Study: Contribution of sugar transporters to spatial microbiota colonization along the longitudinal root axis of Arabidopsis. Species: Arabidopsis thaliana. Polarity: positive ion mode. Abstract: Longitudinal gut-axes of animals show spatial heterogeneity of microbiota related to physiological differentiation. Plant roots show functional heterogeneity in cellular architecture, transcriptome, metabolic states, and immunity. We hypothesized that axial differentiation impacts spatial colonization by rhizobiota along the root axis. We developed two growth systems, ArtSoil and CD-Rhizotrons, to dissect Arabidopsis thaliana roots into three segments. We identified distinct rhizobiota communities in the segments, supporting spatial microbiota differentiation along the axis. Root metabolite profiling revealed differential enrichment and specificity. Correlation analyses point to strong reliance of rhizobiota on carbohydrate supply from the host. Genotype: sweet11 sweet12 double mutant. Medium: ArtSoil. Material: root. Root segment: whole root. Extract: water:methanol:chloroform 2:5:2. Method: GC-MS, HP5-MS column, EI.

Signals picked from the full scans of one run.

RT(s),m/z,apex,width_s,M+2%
1023,201.1,9.2e4,2,-
1023,133.0,8.3e4,2,-
1023,297.2,4.8e4,2,-
1023,69.1,4.8e4,2,-
1023,83.1,3.5e4,2,-
1023,116.0,3.5e4,2,-
1023,185.1,3.5e4,2,-
1023,97.1,3.4e4,2,-
1023,257.2,3.2e4,2,8
1023,187.1,3.1e4,2,-
1023,95.1,3.0e4,2,-
1023,159.1,2.8e4,2,7
1023,81.1,2.6e4,2,-
1023,98.1,2.6e4,2,-
1023,143.0,2.2e4,2,-
1023,134.0,2.2e4,2,-
1023,71.1,2.0e4,2,-
1023,171.1,2.0e4,2,-
1023,341.3,8.7e5,2,7
1023,356.3,1.2e5,2,7
1023,313.2,5.4e4,2,-
1025,202.1,6.6e4,2,-
1026,299.1,7.5e4,2,14
1026,227.0,5.9e4,2,-
1026,315.1,4.4e4,2,29
1026,211.0,4.0e4,2,-
1026,243.1,3.6e4,3,-
1026,191.1,2.3e4,2,18
1027,242.1,5.8e4,2,-
1027,156.1,3.3e4,2,-
1027,183.1,2.7e4,2,-
1027,325.1,2.6e4,1,-
1027,128.1,2.5e4,2,-
1027,414.2,1.9e5,1,16
1032,333.1,3.5e4,2,-
1043,218.1,3.3e4,2,10
1069,315.1,2.5e4,2,15
1070,299.1,2.1e4,2,16
1075,73.1,6.3e4,2,-
1075,387.2,5.1e4,2,22
